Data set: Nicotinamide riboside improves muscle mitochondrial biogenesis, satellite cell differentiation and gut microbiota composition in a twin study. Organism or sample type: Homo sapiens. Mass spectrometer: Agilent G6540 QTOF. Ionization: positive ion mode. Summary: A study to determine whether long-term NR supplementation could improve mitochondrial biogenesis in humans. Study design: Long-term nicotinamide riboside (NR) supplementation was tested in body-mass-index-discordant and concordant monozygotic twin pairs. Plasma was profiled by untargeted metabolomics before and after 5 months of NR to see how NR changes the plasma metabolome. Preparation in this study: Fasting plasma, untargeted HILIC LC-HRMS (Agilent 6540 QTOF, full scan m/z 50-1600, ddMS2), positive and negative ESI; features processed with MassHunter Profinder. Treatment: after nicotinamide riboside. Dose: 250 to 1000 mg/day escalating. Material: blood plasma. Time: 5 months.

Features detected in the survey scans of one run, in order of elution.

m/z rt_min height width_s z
257.225 0.12 4.8e2 5 -
408.332 0.12 4.6e2 6 -
290.282 0.12 4.3e2 7 -
228.231 0.12 4.3e2 7 -
359.096 0.13 5.2e2 4 -
131.164 0.13 5.1e2 5 -
208.133 0.13 4.5e2 5 -
498.398 0.13 4.0e2 4 -
199.127 0.14 1.0e3 4 -
218.079 0.14 5.7e2 12 -
243.138 0.15 6.4e2 7 -
528.435 0.15 5.6e2 8 -
410.343 0.15 5.1e2 3 -
210.161 0.15 4.8e2 6 -
226.122 0.15 4.7e2 9 -
711.210 0.15 4.1e2 6 -
240.197 0.15 3.9e2 10 -
167.118 0.16 5.4e2 9 -
268.141 0.16 3.9e2 3 -
172.169 0.17 7.6e2 6 -
394.162 0.17 4.2e2 10 -
343.297 0.17 4.2e2 5 -
422.356 0.17 3.9e2 4 -
346.130 0.18 5.8e2 12 -
659.516 0.18 5.5e2 17 -
171.147 0.19 4.7e2 6 -
344.227 0.19 4.1e2 5 -
112.038 0.20 4.1e2 10 -
224.127 0.20 4.0e2 4 -
169.094 0.20 3.9e2 4 -
227.156 0.21 9.0e2 6 -
193.145 0.21 7.0e2 6 -
283.176 0.21 6.6e2 9 -
260.164 0.21 4.0e2 6 -
410.349 0.22 8.0e2 2 -
349.297 0.22 4.7e2 10 -
309.300 0.23 8.7e2 2 -
558.440 0.23 5.5e2 8 -
364.305 0.23 4.4e2 4 -
211.089 0.23 3.9e2 5 -
164.144 0.24 5.4e2 5 -
282.280 0.25 1.1e3 15 -
528.424 0.25 5.6e2 5 -
174.129 0.25 4.4e2 4 -
251.184 0.26 6.3e2 8 -
133.080 0.26 4.6e2 17 -
325.208 0.26 4.6e2 4 -
82.029 0.26 4.1e2 5 -
152.118 0.27 5.6e2 10 -
145.076 0.27 4.9e2 9 -
435.180 0.27 4.0e2 11 -
258.207 0.27 3.9e2 9 -
197.128 0.28 4.9e2 16 -
300.200 0.29 6.6e2 3 -
199.180 0.29 5.2e2 15 -
256.176 0.29 5.2e2 12 -
337.320 0.29 4.9e2 4 -
393.321 0.29 3.8e2 9 -
290.284 0.30 6.9e2 12 -
199.130 0.32 1.0e3 13 -
428.385 0.32 6.2e2 11 -
193.142 0.32 5.9e2 9 -
127.085 0.32 5.1e2 8 -
440.381 0.32 4.9e2 9 -
392.291 0.32 4.4e2 5 -
262.253 0.33 7.9e2 21 -
218.076 0.33 6.2e2 9 -
111.055 0.33 6.1e2 8 -
167.153 0.33 5.4e2 5 -
426.369 0.34 7.0e2 9 -
710.207 0.34 6.6e2 21 -
138.102 0.34 6.5e2 16 -
141.101 0.34 6.1e2 4 -
313.328 0.34 4.2e2 10 -
737.220 0.34 4.2e2 7 -
216.197 0.34 4.1e2 9 -
210.162 0.35 6.2e2 6 -
394.316 0.35 4.9e2 5 -
135.056 0.35 4.1e2 5 -
203.064 0.36 9.1e2 9 -
385.348 0.36 8.5e2 4 -
277.199 0.36 7.0e2 19 -
300.204 0.36 6.3e2 6 -
256.263 0.37 5.3e2 5 -
382.383 0.37 5.1e2 8 -
364.141 0.37 4.8e2 15 -
349.293 0.37 4.6e2 10 -
359.096 0.37 4.5e2 5 -
323.288 0.37 4.3e2 7 -
251.156 0.38 7.7e2 5 -
429.335 0.38 6.1e2 7 -
213.197 0.38 5.6e2 13 -
164.141 0.38 5.3e2 3 -
280.240 0.38 4.9e2 13 -
174.126 0.38 4.0e2 5 -
454.369 0.39 4.3e2 3 -
234.097 0.39 3.9e2 7 -
124.039 0.39 3.9e2 3 -
309.297 0.40 8.1e2 9 -
528.432 0.40 4.7e2 4 -
